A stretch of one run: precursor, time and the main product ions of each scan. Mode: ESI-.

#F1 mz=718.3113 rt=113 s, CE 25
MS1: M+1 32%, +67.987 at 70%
342.0051	100
658.2856	86
417.9501	69
494.6689	58
400.1031	57

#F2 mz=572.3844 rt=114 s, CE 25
287.2865	100
512.3633	85
224.0690	10

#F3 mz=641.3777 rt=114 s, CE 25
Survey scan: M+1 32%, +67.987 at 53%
112.9844	100

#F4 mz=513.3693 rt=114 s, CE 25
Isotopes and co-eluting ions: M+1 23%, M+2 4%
288.2927	100
513.3690	30
224.0690	10

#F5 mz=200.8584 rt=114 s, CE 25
200.8591	100
99.9244	19
139.1122	5
183.1022	3
75.0068	2
157.0863	2
97.0277	2
157.1220	2
143.1069	2
139.0752	2
88.9888	1

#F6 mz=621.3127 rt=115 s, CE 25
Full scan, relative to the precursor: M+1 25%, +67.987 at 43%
485.3401	100
288.2926	50
170.1405	15
277.1040	14
199.9297	14
107.0525	12
502.4613	12
92.9259	12
261.1119	12

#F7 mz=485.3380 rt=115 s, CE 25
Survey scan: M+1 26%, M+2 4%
288.2927	100
485.3377	31
196.0374	10

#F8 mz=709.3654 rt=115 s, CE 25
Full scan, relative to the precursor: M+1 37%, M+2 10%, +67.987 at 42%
112.9844	100
515.5659	6
180.9723	5
331.2773	5
203.1665	4

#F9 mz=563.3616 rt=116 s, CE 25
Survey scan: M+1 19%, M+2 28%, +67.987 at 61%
288.2920	100
513.3695	88
97.4787	48
104.6591	40
119.1273	38
131.1793	33

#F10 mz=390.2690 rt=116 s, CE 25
390.2691	100
97.4778	9
82.2953	9
95.3923	8
96.0409	8
127.0790	8
79.8273	8

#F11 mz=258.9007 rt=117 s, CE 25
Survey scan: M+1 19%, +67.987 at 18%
200.8583	100
99.9245	19

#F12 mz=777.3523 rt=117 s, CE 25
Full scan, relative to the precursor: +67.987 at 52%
112.9844	100
97.4784	43
635.8118	12
93.4138	10
115.4419	9
89.2884	9
85.9692	9

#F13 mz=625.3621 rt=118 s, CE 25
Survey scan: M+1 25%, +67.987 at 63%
96.9676	100
116.9275	48
96.9583	34
78.9569	27
460.0966	25
519.3810	24
80.9262	23
111.1325	23

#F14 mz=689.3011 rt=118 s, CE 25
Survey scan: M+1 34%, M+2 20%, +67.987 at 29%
485.3389	100
288.2914	59
218.9780	26
76.0936	25

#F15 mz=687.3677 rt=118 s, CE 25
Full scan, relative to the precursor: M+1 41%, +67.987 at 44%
158.9751	100
115.9193	91
580.8115	79
580.8904	52
580.7286	35

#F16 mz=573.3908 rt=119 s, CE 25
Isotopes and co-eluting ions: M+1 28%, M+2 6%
288.2926	100
513.3691	80
224.0690	11

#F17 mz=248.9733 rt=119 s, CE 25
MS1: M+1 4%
248.9732	100
249.0265	1
248.9192	1

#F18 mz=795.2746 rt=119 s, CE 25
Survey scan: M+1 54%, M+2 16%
115.9198	100
158.9749	71
100.9319	28
494.7440	15
106.9775	13

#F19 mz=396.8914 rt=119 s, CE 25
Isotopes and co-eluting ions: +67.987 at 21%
146.9223	100
192.9277	48
220.7439	40
345.6557	39
342.9937	36
259.8715	36
233.0310	36
91.0553	35
129.1691	34

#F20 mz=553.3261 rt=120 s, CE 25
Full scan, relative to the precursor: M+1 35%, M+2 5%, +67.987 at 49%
288.2931	100
485.3377	63
196.0377	9
90.9562	5
225.9686	5
147.1107	5
161.1308	4

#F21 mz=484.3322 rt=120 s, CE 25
287.2864	100
484.3343	22
196.0379	6
432.8120	5
239.0388	4

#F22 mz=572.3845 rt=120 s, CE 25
287.2862	100
512.3646	78
241.1330	15
247.2289	15
80.9439	15
262.3078	13
80.0123	13

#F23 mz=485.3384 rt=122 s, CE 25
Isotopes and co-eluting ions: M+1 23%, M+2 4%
288.2927	100
485.3378	30
196.0375	9

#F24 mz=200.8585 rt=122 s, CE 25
200.8589	100
99.9245	21
139.1120	4
183.1023	2
157.0867	1
97.0281	1
127.9968	1

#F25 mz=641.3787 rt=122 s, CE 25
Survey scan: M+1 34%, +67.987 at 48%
112.9846	100
294.1075	20
384.6551	19
419.0032	18
213.9221	17
127.8634	17
239.9259	16

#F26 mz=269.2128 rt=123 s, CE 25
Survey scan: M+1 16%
269.2121	100
269.2402	13

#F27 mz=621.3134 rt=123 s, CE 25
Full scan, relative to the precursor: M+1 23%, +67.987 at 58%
97.4786	100
288.2926	90
485.3405	81
322.0219	44
358.5775	43
220.4408	37
79.7349	36

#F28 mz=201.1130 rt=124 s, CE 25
99.9245	100
201.1127	61
139.1121	18
183.1027	11
75.0071	6
115.9197	5
139.0768	4
115.0083	4
157.0866	4

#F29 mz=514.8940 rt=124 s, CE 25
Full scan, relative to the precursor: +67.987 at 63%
289.2967	100
288.2928	83
174.9555	49
263.9140	30
111.9841	29

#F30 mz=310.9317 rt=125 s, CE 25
174.9553	100
145.1873	11
110.2767	10
133.4164	10

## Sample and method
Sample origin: Homo sapiens
Acquired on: Thermo Q Exactive Orbitrap
Strain: RCC4
Material: renal cancer cells
Method: negative ion mode
Medium: DMEM with 10% fetal bovine serum
Extract: methanol-chloroform lipid extraction
Genotype: STBD1 knockdown (shSTBD1)
Data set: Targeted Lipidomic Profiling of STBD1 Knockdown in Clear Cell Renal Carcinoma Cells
